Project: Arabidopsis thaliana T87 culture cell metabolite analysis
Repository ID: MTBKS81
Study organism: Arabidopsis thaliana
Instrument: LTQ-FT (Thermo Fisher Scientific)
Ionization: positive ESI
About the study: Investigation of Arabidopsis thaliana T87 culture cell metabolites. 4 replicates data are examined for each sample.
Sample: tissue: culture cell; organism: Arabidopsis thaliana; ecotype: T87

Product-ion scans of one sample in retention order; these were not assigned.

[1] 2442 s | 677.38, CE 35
243.24|8
261.23|15
335.31|20
353.16|86
461.40|3
479.15|5
497.31|100
514.63|14
515.42|2
659.12|46

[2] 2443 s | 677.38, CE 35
243.29|12
261.32|16
335.34|25
353.14|83
405.16|4
461.28|6
479.22|5
497.32|100
514.92|16
659.18|49

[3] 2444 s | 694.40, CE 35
243.21|6
261.31|11
335.31|18
353.22|76
479.33|2
497.21|100
513.95|6
514.77|45
659.18|47
676.80|23

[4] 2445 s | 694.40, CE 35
243.28|7
261.29|8
335.30|16
353.28|71
497.20|100
514.13|8
514.92|43
659.19|44
676.10|3
676.84|20

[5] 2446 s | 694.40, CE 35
243.25|6
261.31|12
335.25|16
353.27|69
479.41|4
497.29|100
514.25|11
514.87|40
659.16|43
676.67|27

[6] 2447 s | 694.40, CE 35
243.24|5
261.28|9
335.25|16
353.26|70
479.25|4
497.23|100
513.91|7
514.81|45
659.18|43
676.68|21

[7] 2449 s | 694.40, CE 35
243.24|5
261.28|11
335.27|17
353.16|68
497.30|100
513.86|7
514.85|48
658.68|3
659.32|40
676.67|20

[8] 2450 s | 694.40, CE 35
243.30|6
261.31|12
335.21|16
353.25|74
479.24|3
497.18|100
514.14|13
514.89|41
659.13|51
676.70|25

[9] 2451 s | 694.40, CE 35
243.31|5
261.28|13
335.21|17
353.15|74
479.24|3
497.21|100
514.03|11
514.75|48
659.14|52
676.67|28

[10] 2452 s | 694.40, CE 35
243.24|6
261.26|11
335.31|15
353.16|65
497.17|100
514.08|8
514.94|41
659.16|44
676.24|5
676.91|20

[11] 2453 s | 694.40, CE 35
243.27|5
261.30|13
335.24|16
353.18|75
497.28|100
514.19|12
514.87|41
659.27|47
676.25|8
676.99|19

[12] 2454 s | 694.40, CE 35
243.26|9
261.20|14
335.33|17
353.21|77
497.18|100
514.14|14
514.94|40
659.26|42
675.86|4
676.79|24

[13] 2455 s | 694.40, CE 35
243.28|6
261.21|12
335.27|17
353.25|67
497.22|100
514.19|8
514.80|47
658.64|4
659.30|41
676.91|16

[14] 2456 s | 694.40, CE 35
243.36|8
261.28|11
335.23|17
353.23|76
497.20|100
513.87|6
514.76|47
659.18|47
676.12|7
676.78|17

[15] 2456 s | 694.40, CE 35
243.32|6
261.30|11
335.25|19
353.17|74
479.20|2
497.31|100
514.10|8
514.76|42
659.15|42
676.62|22

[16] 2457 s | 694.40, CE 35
243.28|7
261.25|10
335.35|17
353.22|70
479.29|3
497.15|100
514.15|14
514.96|40
659.11|48
676.74|25

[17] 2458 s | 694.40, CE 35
243.25|7
261.23|10
335.24|17
353.18|72
479.29|3
497.30|100
514.27|18
514.88|33
659.10|44
676.79|21

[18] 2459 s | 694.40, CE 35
243.24|8
261.19|16
335.28|19
353.18|86
461.39|3
497.32|100
514.65|53
659.20|55
676.11|4
676.77|24

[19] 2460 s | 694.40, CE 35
243.23|5
261.29|12
335.32|21
353.20|79
461.24|3
497.24|100
513.58|4
514.72|52
659.13|47
676.73|29

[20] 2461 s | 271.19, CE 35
192.21|15
211.18|26
220.20|9
224.96|14
226.90|17
242.12|9
253.02|10
254.37|100
259.17|15
271.24|67

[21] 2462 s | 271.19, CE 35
124.33|17
172.95|4
185.28|5
189.67|8
224.08|8
228.97|11
230.08|13
253.09|17
254.35|100
271.22|52

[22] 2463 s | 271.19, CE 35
140.79|6
211.32|6
226.63|9
229.12|7
230.18|32
245.35|8
251.24|8
253.04|23
254.18|91
271.28|100

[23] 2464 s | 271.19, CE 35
147.07|5
150.29|7
189.32|7
199.58|5
224.90|5
230.21|6
252.57|15
253.35|16
254.35|100
271.19|22

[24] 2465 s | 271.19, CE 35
147.24|9
175.03|8
205.92|9
211.37|21
225.08|10
230.06|28
248.28|9
253.20|21
254.26|100
271.29|17

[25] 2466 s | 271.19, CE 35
145.31|12
148.34|19
213.29|12
227.94|13
228.99|12
230.18|11
242.79|17
253.23|57
254.17|84
271.27|100

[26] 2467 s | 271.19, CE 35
140.06|9
211.05|23
214.28|16
215.10|12
230.90|23
237.06|13
252.37|26
253.43|34
254.18|69
271.24|100

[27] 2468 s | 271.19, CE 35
132.85|19
156.99|18
210.95|11
211.58|11
225.05|17
230.05|21
251.98|34
253.15|51
254.21|100
271.23|40

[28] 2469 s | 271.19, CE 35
124.34|35
125.27|32
210.79|20
225.86|26
226.68|19
243.19|28
250.28|40
253.10|89
254.13|100
271.17|98

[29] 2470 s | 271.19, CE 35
176.06|21
211.01|39
215.27|20
229.01|17
230.15|33
235.75|36
252.63|65
253.28|25
254.40|100
271.25|82

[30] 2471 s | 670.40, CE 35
237.15|3
311.27|25
329.24|100
473.24|91
489.91|8
490.71|93
635.19|54
650.72|2
651.83|5
652.73|41

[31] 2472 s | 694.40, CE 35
243.21|8
261.27|20
335.31|18
353.19|100
479.21|2
497.33|24
514.15|9
514.90|46
659.19|12
676.66|7

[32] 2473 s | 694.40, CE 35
243.26|10
261.24|19
335.22|12
353.23|100
497.28|21
513.90|4
514.76|49
659.13|12
676.61|5

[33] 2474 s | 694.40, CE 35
243.19|8
261.31|19
335.35|15
353.17|100
479.25|2
497.25|21
514.12|12
514.81|47
659.18|11
676.80|4

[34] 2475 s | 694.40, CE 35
243.17|9
261.18|18
335.34|13
353.25|100
461.35|2
497.35|20
514.24|15
514.91|40
659.17|10
676.87|5

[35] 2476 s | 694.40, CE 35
243.26|9
261.26|17
335.29|14
353.20|100
479.23|3
497.25|21
514.06|8
514.86|50
659.14|9
676.57|4

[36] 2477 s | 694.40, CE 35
243.21|8
261.31|18
335.36|13
353.17|100
497.40|21
514.01|5
514.76|51
659.15|10
676.83|4

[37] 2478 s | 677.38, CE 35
346.99|2
353.17|6
365.13|5
421.29|3
497.32|5
513.30|100
514.29|32
515.23|8
659.20|3

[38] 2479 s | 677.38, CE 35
365.18|9
421.13|4
513.37|100
514.36|26
515.43|7

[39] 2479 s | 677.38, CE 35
365.11|9
421.29|4
513.28|100
514.30|30
515.32|6

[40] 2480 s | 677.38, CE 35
259.14|2
347.25|3
365.17|8
421.23|4
513.30|100
514.36|36
515.39|6

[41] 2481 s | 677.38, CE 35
365.13|10
421.25|5
422.63|3
513.35|100
514.27|27
515.31|6

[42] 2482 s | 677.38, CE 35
347.21|2
353.41|2
365.34|4
421.10|2
513.37|100
514.33|19
515.29|6
659.28|3

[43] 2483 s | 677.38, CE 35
365.18|6
421.03|4
513.30|100
514.34|29
515.28|8
595.91|3
657.41|2
660.50|2

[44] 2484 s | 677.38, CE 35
259.23|2
347.29|2
365.18|7
420.91|3
497.23|4
513.38|100
514.40|38
515.41|7
621.28|3

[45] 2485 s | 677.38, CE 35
365.09|7
421.17|3
513.33|100
514.48|31
515.39|5
657.27|2

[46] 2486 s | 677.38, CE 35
347.30|4
365.12|6
513.32|100
514.31|31
515.35|8
516.25|3
549.30|2
621.44|3
658.66|2
659.58|3

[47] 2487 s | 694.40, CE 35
243.35|9
261.20|19
335.25|14
353.19|100
479.21|3
497.30|19
514.22|13
514.95|42
659.18|11
676.85|4

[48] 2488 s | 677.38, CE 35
365.18|4
419.52|2
421.18|3
511.10|3
513.31|100
514.35|26
515.52|5
621.35|3

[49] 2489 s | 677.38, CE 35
261.22|6
335.35|4
353.37|11
365.13|8
421.28|5
497.25|13
513.38|100
514.41|23
515.11|13
659.37|9

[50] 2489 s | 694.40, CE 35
243.17|7
261.29|17
335.40|14
353.19|100
497.34|20
514.13|11
514.80|43
659.23|10
676.75|4

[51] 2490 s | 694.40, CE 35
243.26|9
261.30|18
335.29|14
353.15|100
479.23|3
497.25|19
514.14|8
514.84|42
659.21|9
676.91|5

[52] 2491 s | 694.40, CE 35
243.25|9
261.18|19
335.30|14
353.21|100
479.29|2
497.30|18
513.99|9
514.84|49
659.14|11
676.89|4

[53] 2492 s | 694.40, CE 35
243.18|8
261.14|18
335.34|15
353.17|100
479.24|3
497.27|21
514.19|13
514.83|43
659.28|11
676.65|6

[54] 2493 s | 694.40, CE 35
243.30|7
261.19|18
335.25|13
353.20|100
479.12|3
497.36|20
513.92|6
514.75|48
659.22|13
676.90|3

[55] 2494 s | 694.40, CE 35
243.28|9
261.18|18
335.34|15
353.19|100
479.27|2
497.29|21
514.14|12
514.92|48
659.25|11
676.67|7

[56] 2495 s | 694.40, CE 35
243.23|9
261.24|17
335.35|13
353.23|100
479.18|2
497.29|22
514.11|9
514.83|44
659.27|12
676.88|4

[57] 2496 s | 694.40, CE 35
243.25|8
261.16|19
335.35|16
353.18|100
479.21|2
497.22|19
514.12|12
514.84|43
659.16|10
676.80|4

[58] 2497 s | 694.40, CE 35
243.29|9
261.23|18
335.25|15
353.20|100
479.18|3
497.36|19
513.95|5
514.78|53
659.19|11
676.74|5

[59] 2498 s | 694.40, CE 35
243.15|11
261.22|18
335.36|14
353.18|100
497.24|20
514.10|9
514.86|50
659.15|13
676.63|5

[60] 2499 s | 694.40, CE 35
243.25|10
261.22|17
335.21|12
353.26|100
497.23|21
513.77|3
514.75|53
659.09|13
676.19|3
676.87|3
